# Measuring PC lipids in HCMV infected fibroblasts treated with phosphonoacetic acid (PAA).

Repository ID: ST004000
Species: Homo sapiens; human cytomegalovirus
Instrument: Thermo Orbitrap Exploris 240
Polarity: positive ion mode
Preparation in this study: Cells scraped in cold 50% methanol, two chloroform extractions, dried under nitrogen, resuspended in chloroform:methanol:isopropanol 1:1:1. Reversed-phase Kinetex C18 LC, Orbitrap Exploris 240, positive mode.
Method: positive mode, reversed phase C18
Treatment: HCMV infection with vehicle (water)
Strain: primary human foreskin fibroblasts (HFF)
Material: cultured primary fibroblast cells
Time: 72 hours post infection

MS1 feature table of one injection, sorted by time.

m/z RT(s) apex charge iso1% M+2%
391.284 99 5.5e6 1 26 4
513.842 99 3.0e6 1 17 -
485.811 99 1.8e6 - - -
413.266 99 1.7e6 1 29 -
467.837 99 1.5e6 - - -
471.796 99 1.1e6 - - -
439.806 99 1.0e6 - - -
478.389 99 8.5e5 1 30 -
284.295 99 8.5e5 1 24 -
217.019 117 8.6e5 - - -
231.035 118 1.1e6 - - -
213.024 118 8.4e5 - - -
319.033 120 9.7e5 - - -
347.064 124 1.3e6 - - -
273.091 150 1.3e6 1 19 3
513.842 160 9.9e5 - - -
513.842 171 9.6e5 1 12 -
513.842 216 9.1e5 - - -
315.174 266 1.5e6 - - -
496.340 274 5.3e6 1 29 5
480.308 280 1.2e6 1 32 -
522.355 282 4.3e6 1 29 6
256.263 303 2.1e7 1 17 -
482.324 308 2.0e6 1 25 6
353.266 310 1.9e7 1 21 2
313.274 310 6.7e6 1 20 3
524.371 310 5.0e6 1 31 5
683.543 310 1.2e6 1 48 12
369.240 310 1.1e6 1 24 -
331.284 311 4.7e6 1 19 -
282.279 313 2.5e6 1 21 -
513.842 317 8.8e5 - - -
413.324 320 7.4e6 1 23 3
391.342 320 1.9e6 1 25 -
450.415 320 1.0e6 1 31 -
492.462 320 9.9e5 1 35 -
367.282 324 1.2e6 1 21 -
439.339 326 1.3e6 1 27 -
455.334 328 3.1e6 1 25 6
415.342 329 1.1e6 1 20 -
339.287 332 6.5e6 1 18 -
317.305 332 1.1e6 - - -
729.564 333 9.3e5 1 40 -
306.277 334 9.5e5 - - -
284.295 335 2.4e7 1 21 2
397.271 338 3.2e6 1 22 -
365.303 338 3.0e6 1 25 -
460.436 338 9.9e5 - - -
784.684 338 9.6e5 - - -
381.298 339 8.6e7 1 24 3
341.305 339 4.5e7 1 20 3
359.316 339 3.6e7 1 23 3
739.606 339 1.7e7 1 49 15
376.342 339 1.3e7 1 21 -
747.592 339 1.1e7 1 43 13
769.647 339 2.8e6 1 50 -
746.595 339 2.4e6 - - -
763.566 339 2.1e6 - - -
285.279 339 1.9e6 - - -
418.389 339 1.4e6 - - -
517.272 339 1.1e6 - - -
771.574 340 1.2e7 1 45 13
267.268 340 1.2e6 - - -
719.578 340 9.5e5 - - -
413.266 343 2.6e7 - - -
452.364 343 1.9e6 - - -
820.520 344 1.4e6 - - -
415.272 348 1.2e6 - - -
429.240 349 6.9e6 1 29 -
805.550 350 3.5e6 - - -
492.404 351 6.0e7 1 33 -
451.361 351 1.2e7 - - -
414.270 351 6.9e6 - - -
393.291 351 5.8e6 1 15 -
506.384 351 1.7e6 - - -
479.392 352 1.6e7 - - -
279.159 352 8.8e6 1 18 -
435.322 352 3.7e6 - - -
464.373 353 2.5e7 - - -
436.325 355 9.9e5 - - -
472.436 356 1.1e6 - - -
371.316 357 4.0e6 1 28 -
757.595 357 1.6e6 - - -
367.318 357 1.6e6 - - -
571.397 358 1.3e6 - - -
798.588 359 6.5e6 1 58 17
961.674 359 1.1e6 - - -
490.389 359 8.7e5 - - -
391.284 360 1.6e8 1 27 -
478.389 360 5.2e7 - - -
450.358 360 3.9e7 - - -
803.543 360 2.2e7 1 55 -
465.377 360 7.7e6 1 20 -
494.411 360 3.9e6 - - -
1153.720 360 3.6e6 1 63 27
480.395 360 2.9e6 - - -
1175.701 360 2.0e6 1 67 -
819.517 361 2.4e6 - - -
261.148 361 1.2e6 1 30 -
489.313 363 1.3e6 - - -
590.433 364 2.0e6 - - -
409.329 364 1.0e6 - - -
338.342 365 7.1e6 1 26 -
576.417 365 1.5e6 1 39 -
1082.694 366 8.6e5 1 58 -
776.580 368 1.9e6 1 54 22
366.373 371 4.6e6 - - -
1249.739 372 1.5e6 1 67 -
1227.757 372 1.4e6 1 67 28
838.559 374 1.6e6 1 44 -
843.515 374 8.9e5 1 51 -
676.491 375 1.1e6 1 40 9
367.376 377 1.3e6 1 11 -
852.559 380 2.1e6 1 51 16
857.515 380 1.3e6 1 64 -
575.503 380 1.0e6 1 41 -
876.560 381 1.9e6 1 50 -
881.515 381 9.6e5 1 40 -
1024.678 382 7.1e6 1 55 20
1046.660 382 6.4e6 1 58 23
675.543 383 9.9e6 1 43 12
697.526 383 1.1e6 1 52 -
726.502 383 1.1e6 1 50 17
771.514 383 9.3e5 1 55 -
766.559 383 8.9e5 1 44 -
929.512 386 1.1e6 1 35 29
902.575 387 4.8e6 1 51 18
907.530 387 2.4e6 1 60 20
702.507 387 1.7e6 1 56 -
885.549 387 1.1e6 1 52 -
625.519 387 1.1e6 1 43 -
678.507 389 2.4e7 1 42 10
701.559 389 1.4e7 1 43 10
792.575 389 4.8e6 1 46 15
797.530 389 3.9e6 1 48 10
775.548 389 2.3e6 1 50 12
339.289 389 2.3e6 1 21 -
723.541 389 1.5e6 1 41 9
700.489 389 1.5e6 1 38 -
819.513 389 1.4e6 1 52 -
876.668 389 1.0e6 1 43 -
862.625 392 4.5e6 1 46 18
884.607 392 4.3e6 1 47 18
240.269 392 1.3e6 1 20 -
677.560 393 8.5e5 1 41 -
719.569 394 1.4e6 1 53 13
689.559 395 6.3e6 1 46 11
854.575 395 4.2e6 1 46 15
577.519 395 2.5e6 1 38 14
726.504 395 2.5e6 1 39 -
728.523 395 2.0e6 1 46 -
704.522 396 4.3e7 1 42 11
859.531 396 2.7e6 1 55 20
837.549 396 1.6e6 1 50 11
429.373 396 1.6e6 1 30 -
878.575 396 1.1e6 1 63 -
881.512 396 9.5e5 1 50 -
688.491 398 1.2e6 - - -
738.548 398 8.8e5 - - -
537.535 401 9.1e6 1 37 7
880.591 401 7.6e6 1 49 17
638.656 401 6.7e6 1 45 12
624.640 401 4.8e6 1 48 10
885.546 401 4.1e6 1 54 -
863.564 401 2.4e6 1 50 20
596.609 401 1.6e6 1 46 -
907.528 401 1.3e6 1 52 -
610.624 401 1.2e6 1 50 -
603.534 402 3.4e6 1 46 9
766.560 403 1.5e6 1 51 -
771.515 403 8.8e5 1 39 -
692.522 404 5.5e6 1 42 11
904.591 405 1.1e7 1 42 -
909.546 405 4.0e6 1 53 -
754.538 405 3.1e6 1 54 -
627.534 405 2.8e6 1 39 -
887.563 405 2.4e6 1 54 -
752.520 405 2.2e6 1 45 -
730.538 406 4.8e7 1 44 -
787.677 406 1.1e6 1 59 -
733.547 406 1.0e6 - - -
738.506 406 8.9e5 1 53 -
700.572 407 1.8e7 1 45 10
722.553 407 7.3e6 1 49 14
682.561 407 4.3e6 1 27 -
801.692 407 2.2e6 1 47 -
759.646 407 2.0e6 1 45 -
726.058 407 1.8e6 - - -
773.662 407 1.6e6 1 49 -
738.530 407 1.2e6 1 62 -
520.509 407 1.1e6 - - -
1422.119 407 1.0e6 - - -
703.575 408 3.1e8 1 44 10
1425.122 408 2.5e6 1 94 44
861.532 408 2.1e6 1 51 -
1406.142 408 1.8e6 1 77 36
725.557 409 2.1e7 1 44 9
718.538 409 1.9e7 1 42 12
1138.754 409 1.7e6 1 59 -
741.530 410 2.9e6 1 73 -
